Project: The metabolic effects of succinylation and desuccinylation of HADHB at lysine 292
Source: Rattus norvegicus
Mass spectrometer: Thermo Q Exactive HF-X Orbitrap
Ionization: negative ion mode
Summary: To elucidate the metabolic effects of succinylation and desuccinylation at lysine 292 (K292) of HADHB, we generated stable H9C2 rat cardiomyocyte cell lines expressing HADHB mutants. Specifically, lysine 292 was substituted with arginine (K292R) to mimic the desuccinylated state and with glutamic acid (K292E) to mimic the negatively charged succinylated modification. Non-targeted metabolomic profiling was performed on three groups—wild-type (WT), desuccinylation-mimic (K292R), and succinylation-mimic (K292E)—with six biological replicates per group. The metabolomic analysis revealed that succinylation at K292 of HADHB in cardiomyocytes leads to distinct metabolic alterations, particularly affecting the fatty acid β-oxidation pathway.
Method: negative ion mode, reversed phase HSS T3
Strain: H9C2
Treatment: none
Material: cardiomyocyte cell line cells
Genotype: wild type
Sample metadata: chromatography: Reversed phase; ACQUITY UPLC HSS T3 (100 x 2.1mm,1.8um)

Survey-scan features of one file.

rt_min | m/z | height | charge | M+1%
6.58 | 724.5296 | 2.2e6 | - | -
6.58 | 219.1388 | 1.1e6 | - | -
6.58 | 299.2220 | 9.6e5 | - | -
6.58 | 237.1488 | 7.4e5 | - | -
6.58 | 263.1303 | 7.3e5 | - | -
6.59 | 431.2852 | 6.8e6 | - | -
6.59 | 241.1802 | 4.6e6 | - | -
6.59 | 311.2227 | 3.6e6 | - | -
6.59 | 454.3219 | 3.1e6 | - | -
6.59 | 570.3230 | 1.8e6 | - | -
6.59 | 257.2112 | 1.7e6 | - | -
6.59 | 207.1380 | 1.7e6 | - | -
6.59 | 283.3004 | 1.1e6 | - | -
6.59 | 98.8263 | 1.0e6 | - | -
6.59 | 102.0186 | 9.0e5 | - | -
6.59 | 98.8299 | 8.6e5 | - | -
6.59 | 221.0667 | 8.1e5 | - | -
6.59 | 85.0284 | 8.0e5 | - | -
6.59 | 493.2888 | 7.9e5 | - | -
6.59 | 404.1508 | 7.7e5 | - | -
6.60 | 235.1333 | 6.5e6 | - | -
6.60 | 790.5484 | 4.3e6 | - | -
6.60 | 540.3272 | 3.5e6 | 1 | 34
6.60 | 351.0835 | 3.1e6 | - | -
6.60 | 346.2264 | 2.0e6 | - | -
6.60 | 720.4948 | 1.9e6 | - | -
6.60 | 283.1367 | 1.7e6 | - | -
6.60 | 771.5224 | 1.5e6 | - | -
6.60 | 309.2056 | 9.8e5 | - | -
6.62 | 183.1382 | 4.0e6 | - | -
6.62 | 511.3025 | 2.4e6 | - | -
6.62 | 223.1331 | 2.2e6 | - | -
6.62 | 626.3435 | 1.7e6 | - | -
6.62 | 279.2321 | 1.3e6 | - | -
6.62 | 160.1331 | 1.3e6 | - | -
6.62 | 229.1437 | 9.7e5 | - | -
6.63 | 91.0193 | 3.4e6 | - | -
6.63 | 475.3153 | 3.2e6 | - | -
6.63 | 833.6592 | 2.1e6 | - | -
6.63 | 469.2934 | 2.0e6 | - | -
